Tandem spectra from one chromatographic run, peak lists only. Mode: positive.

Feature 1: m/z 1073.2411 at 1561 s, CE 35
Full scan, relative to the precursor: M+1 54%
644.4883   10000; 711.0269   5415; 798.2112   2469; 1055.2708   5254

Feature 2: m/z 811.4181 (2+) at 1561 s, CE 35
666.0654   2065; 680.0129   7104; 722.6378   1631; 736.5626   10000; 737.4595   1407; 788.4587   1262; 1065.4023   977; 1164.4703   1843; 1165.4901   1328; 1221.5048   1171

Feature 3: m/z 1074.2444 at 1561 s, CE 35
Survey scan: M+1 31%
603.1693   3008; 613.1241   4844; 625.0435   1403; 736.4138   4285; 861.6190   10000; 893.8740   7554; 986.2867   1837; 1046.9409   4580; 1056.4545   1550

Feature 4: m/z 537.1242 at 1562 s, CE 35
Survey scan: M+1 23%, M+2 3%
361.1166   10000

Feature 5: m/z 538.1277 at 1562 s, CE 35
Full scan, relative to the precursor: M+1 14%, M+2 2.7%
361.1572   10000; 362.0884   8394

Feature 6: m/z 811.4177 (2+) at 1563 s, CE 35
666.4635   2321; 680.0455   10000; 680.8409   1637; 722.6219   2196; 736.2994   6436; 736.9830   9404; 788.0562   2161; 1164.4535   2693; 1165.4771   2517; 1221.4673   1427

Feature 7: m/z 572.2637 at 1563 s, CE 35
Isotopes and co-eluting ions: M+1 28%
179.0810   628; 247.2788   956; 265.1895   1296; 308.2406   573; 331.0962   421; 340.1178   1206; 425.1903   479; 443.1363   10000; 497.2373   311; 554.2578   1371

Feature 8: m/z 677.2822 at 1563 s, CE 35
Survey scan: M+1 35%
204.1652   1114; 436.4035   956; 520.1111   1323; 533.4533   2056; 576.3170   1378; 582.8837   2168; 583.5233   1362; 626.8804   1847; 645.2056   3770; 659.0449   10000

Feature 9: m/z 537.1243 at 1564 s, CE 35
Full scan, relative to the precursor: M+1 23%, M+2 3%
361.0900   10000

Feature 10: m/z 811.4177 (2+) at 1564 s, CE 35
666.0931   2532; 680.0729   7051; 680.9533   1290; 722.5927   1909; 736.5652   10000; 737.3841   2126; 788.0977   1509; 1164.4352   1876; 1165.4934   1186; 1221.5270   990

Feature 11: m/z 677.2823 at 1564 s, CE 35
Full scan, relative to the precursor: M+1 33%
361.3615   1555; 402.2591   963; 429.3199   1217; 501.5380   1049; 507.9554   1423; 512.1230   1385; 616.3233   1451; 627.3236   2394; 644.9816   3333; 659.2407   10000

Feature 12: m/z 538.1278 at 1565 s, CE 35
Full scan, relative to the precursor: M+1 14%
361.1088   10000; 362.0760   9819

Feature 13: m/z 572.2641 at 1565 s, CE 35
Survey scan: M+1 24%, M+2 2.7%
179.0873   783; 247.0203   641; 265.1493   1437; 308.0487   788; 331.1595   517; 340.1030   1328; 425.1580   685; 443.1782   10000; 497.2555   484; 554.2197   1519

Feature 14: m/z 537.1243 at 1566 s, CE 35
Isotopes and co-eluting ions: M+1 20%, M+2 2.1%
361.0930   10000

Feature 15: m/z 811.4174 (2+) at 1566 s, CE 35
666.0634   2388; 680.0027   6816; 680.9210   1520; 722.5911   1641; 736.5656   10000; 737.4359   1742; 788.1102   1757; 1164.4203   2026; 1165.4197   1450; 1221.5094   1099

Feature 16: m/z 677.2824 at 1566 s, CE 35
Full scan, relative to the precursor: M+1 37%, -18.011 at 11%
203.8888   1335; 601.0186   1854; 624.2634   2360; 627.2562   5415; 631.3405   4001; 632.7496   1448; 645.1765   4897; 647.3907   1608; 649.1575   1455; 659.2885   10000

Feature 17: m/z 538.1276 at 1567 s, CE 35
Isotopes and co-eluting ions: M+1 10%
361.1125   10000; 362.0692   5649

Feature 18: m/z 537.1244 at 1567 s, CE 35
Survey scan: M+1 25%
361.1407   10000

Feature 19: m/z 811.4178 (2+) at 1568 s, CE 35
666.0267   3110; 680.0495   7534; 680.9034   1654; 723.0782   1605; 736.5777   10000; 737.3932   2866; 788.1000   1631; 1164.4127   2052; 1165.4532   1909; 1222.4592   1219

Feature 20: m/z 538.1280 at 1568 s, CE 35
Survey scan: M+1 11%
361.1370   6362; 362.1144   10000

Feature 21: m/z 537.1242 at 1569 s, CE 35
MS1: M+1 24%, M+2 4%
361.1125   10000

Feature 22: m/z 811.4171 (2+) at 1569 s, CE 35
666.0551   3838; 679.7500   5850; 680.4518   9448; 722.6058   3081; 736.2404   9082; 736.8425   10000; 737.5522   3499; 1065.3870   1639; 1164.4883   3198; 1165.4600   2964

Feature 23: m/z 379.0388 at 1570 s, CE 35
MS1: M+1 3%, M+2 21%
309.9626   7075; 310.9308   10000

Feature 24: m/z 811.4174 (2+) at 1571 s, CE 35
666.0787   2590; 679.6986   3789; 680.4312   4509; 722.5880   1602; 736.5514   10000; 737.4617   1238; 788.0899   1388; 1164.4884   2166; 1165.4935   1379; 1221.4944   1085

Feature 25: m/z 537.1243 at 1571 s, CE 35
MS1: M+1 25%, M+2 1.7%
361.0913   10000

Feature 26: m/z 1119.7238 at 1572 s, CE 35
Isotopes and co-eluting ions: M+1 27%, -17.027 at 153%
429.1716   2605; 583.6891   3831; 616.5796   10000; 768.6299   3989; 911.3956   3845; 1101.1171   2952

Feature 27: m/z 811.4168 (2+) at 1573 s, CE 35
666.0052   1702; 680.0353   6313; 680.9689   1085; 722.6342   1609; 736.5688   10000; 737.4559   1298; 788.0380   1455; 1164.4517   1733; 1165.4797   1647; 1222.5281   914

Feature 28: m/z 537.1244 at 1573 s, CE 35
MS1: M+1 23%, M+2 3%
361.0764   10000

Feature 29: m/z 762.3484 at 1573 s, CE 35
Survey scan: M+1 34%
350.2371   178; 368.2839   350; 384.2953   105; 453.3034   7812; 581.2449   101; 582.4227   147; 600.1985   10000; 615.1652   232; 744.1312   252

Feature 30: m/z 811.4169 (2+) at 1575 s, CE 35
665.7991   1313; 666.5782   1500; 680.0368   7632; 681.0153   1448; 722.6078   2172; 736.5356   10000; 737.4130   2374; 788.0189   1511; 1164.4286   2380; 1165.4266   1573

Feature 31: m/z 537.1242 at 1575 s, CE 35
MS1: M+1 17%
361.0787   10000

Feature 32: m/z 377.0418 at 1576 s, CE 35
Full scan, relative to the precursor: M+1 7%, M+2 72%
307.9259   7183; 308.9732   10000

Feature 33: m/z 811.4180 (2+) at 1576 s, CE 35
666.0388   1941; 680.0252   6533; 680.8903   1323; 723.0406   1168; 736.5308   10000; 737.4139   1985; 788.0291   1707; 1164.4744   1722; 1165.4094   1431; 1221.4089   1254

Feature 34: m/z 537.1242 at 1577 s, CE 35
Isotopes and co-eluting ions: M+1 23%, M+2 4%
361.0925   10000

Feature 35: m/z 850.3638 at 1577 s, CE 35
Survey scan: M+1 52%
424.2388   338; 527.2267   3931; 599.2363   287; 600.1332   392; 674.2287   852; 685.1860   332; 703.2195   10000; 775.3554   760; 814.1765   299; 832.2904   632

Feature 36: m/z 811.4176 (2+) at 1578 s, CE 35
666.0677   2045; 680.0309   6255; 680.9130   1315; 722.5875   1733; 736.5423   10000; 737.3371   1790; 788.4980   1170; 1164.4652   1976; 1165.5009   1334; 1221.4792   1037

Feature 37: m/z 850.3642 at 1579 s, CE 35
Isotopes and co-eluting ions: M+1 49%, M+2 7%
424.2746   252; 527.2033   3945; 600.2278   374; 656.1012   219; 674.2482   755; 685.2326   394; 703.2305   10000; 775.2131   701; 814.3154   286; 832.1600   858

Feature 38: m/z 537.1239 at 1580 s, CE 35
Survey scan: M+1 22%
347.0635   768; 361.0679   10000

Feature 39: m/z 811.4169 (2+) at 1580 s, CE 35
665.7774   1156; 666.4339   1929; 679.7462   3640; 680.4875   6250; 722.6416   2006; 736.5508   10000; 737.4022   2703; 788.1884   1489; 1164.4843   1954; 1165.4576   1742

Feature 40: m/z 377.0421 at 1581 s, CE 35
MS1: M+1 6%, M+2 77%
307.9834   7993; 309.0000   10000

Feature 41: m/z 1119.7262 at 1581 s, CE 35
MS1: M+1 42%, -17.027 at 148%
641.2620   4402; 795.7515   9653; 947.7074   10000; 1031.0920   8203

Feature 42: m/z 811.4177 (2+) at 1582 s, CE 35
665.7890   1259; 666.4718   1398; 680.0203   6597; 680.8732   1227; 722.6841   1833; 736.5804   10000; 737.4580   1365; 788.0891   1185; 1164.4613   1630; 1165.5271   1619

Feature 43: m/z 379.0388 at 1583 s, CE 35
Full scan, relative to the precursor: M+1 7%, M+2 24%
309.9720   8320; 310.9644   10000

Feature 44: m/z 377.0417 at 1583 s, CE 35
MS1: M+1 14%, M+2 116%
307.9705   6855; 308.9526   10000

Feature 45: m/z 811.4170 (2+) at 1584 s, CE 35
666.1417   2839; 680.0539   6685; 680.9205   1703; 722.6508   1964; 736.6112   10000; 737.5377   2247; 788.1577   1711; 1065.3748   1049; 1164.4595   1760; 1165.4751   1755

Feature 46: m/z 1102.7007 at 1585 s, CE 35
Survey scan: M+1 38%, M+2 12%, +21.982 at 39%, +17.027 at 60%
485.2190   1277; 486.2518   1725; 607.1919   1016; 647.2443   1703; 648.3289   2379; 665.1686   7651; 666.2860   10000; 971.4456   1062; 1044.4601   2212; 1084.4205   5308

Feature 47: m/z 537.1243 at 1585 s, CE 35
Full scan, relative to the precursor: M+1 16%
347.0707   5796; 361.1196   10000

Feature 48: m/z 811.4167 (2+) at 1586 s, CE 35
666.0284   2069; 680.0518   6421; 680.8830   1312; 723.0202   1460; 736.5648   10000; 737.3784   1415; 788.0735   1580; 1164.4780   1791; 1165.4633   1719; 1221.4517   974

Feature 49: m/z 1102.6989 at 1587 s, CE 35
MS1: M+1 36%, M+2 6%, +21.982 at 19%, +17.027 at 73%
485.2445   1609; 486.1459   2228; 608.2158   1262; 647.2177   1936; 648.3716   2532; 665.2054   7812; 666.1660   10000; 892.4200   1619; 1044.4781   2710; 1084.5197   3472

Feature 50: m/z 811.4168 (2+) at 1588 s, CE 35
666.0664   2388; 680.0632   7617; 680.9690   1229; 722.9894   1478; 736.5321   10000; 737.3790   1781; 788.0800   1783; 1164.4456   2239; 1165.4330   1456; 1221.4668   1052

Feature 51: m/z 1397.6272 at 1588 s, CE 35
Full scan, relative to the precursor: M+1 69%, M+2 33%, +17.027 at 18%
1168.4473   10000

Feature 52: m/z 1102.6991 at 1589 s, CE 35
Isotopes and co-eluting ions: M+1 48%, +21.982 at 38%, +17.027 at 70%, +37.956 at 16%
485.2019   1655; 486.2076   1991; 607.3864   1423; 647.1860   2252; 648.2555   2162; 665.1619   5630; 666.2914   10000; 1044.4967   1934; 1083.8237   894; 1084.5681   2822

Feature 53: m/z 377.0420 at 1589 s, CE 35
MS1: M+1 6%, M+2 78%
307.9634   8740; 309.0021   10000

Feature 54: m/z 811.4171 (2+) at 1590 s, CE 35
665.8246   1137; 666.4868   1591; 680.1119   7241; 680.8881   1157; 722.6636   1874; 736.5853   10000; 737.4656   1733; 788.0686   1881; 1164.5066   2142; 1165.4753   1368

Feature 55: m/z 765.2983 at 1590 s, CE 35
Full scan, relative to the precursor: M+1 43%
550.1483   3066; 576.2431   6240; 608.0815   6538; 689.1543   881; 697.0615   1277; 705.1935   793; 715.0970   2278; 729.1474   1107; 733.1466   10000; 747.0569   983

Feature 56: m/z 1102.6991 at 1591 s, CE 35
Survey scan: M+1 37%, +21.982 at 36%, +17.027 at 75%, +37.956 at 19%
485.2838   1232; 486.1954   1742; 608.1638   1207; 647.2162   2769; 648.2540   2605; 665.2687   7612; 666.2169   10000; 1043.9150   1252; 1044.5398   2136; 1084.5946   3647

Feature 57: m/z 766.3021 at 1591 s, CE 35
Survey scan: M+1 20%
550.2092   1051; 551.1772   2527; 576.1919   2003; 577.1568   5034; 608.1304   1799; 609.1891   5210; 716.2861   1824; 730.0351   1370; 733.2505   1045; 734.1760   10000

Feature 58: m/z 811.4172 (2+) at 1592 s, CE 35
665.8231   1171; 666.5206   1796; 680.0472   7085; 680.9335   1404; 722.6349   1720; 736.5729   10000; 737.3907   2104; 788.0082   1342; 1164.4182   1729; 1165.4956   1661

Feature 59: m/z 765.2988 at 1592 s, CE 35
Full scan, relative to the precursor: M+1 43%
550.1729   3103; 576.1074   5830; 594.1323   737; 608.0718   5742; 673.0886   844; 697.2419   999; 715.1577   2026; 729.1548   890; 733.2001   10000; 747.0366   1057

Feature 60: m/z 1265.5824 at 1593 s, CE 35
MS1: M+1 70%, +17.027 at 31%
607.6063   5859; 1190.0468   10000; 1245.9733   7842

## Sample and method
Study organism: Spinacia oleracea
Mass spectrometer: LTQ-FT (Thermo Fisher Scientific)
Sample: organism: Spinacia oleracea; cultivar: Nihon; treatment: UV cut film
Repository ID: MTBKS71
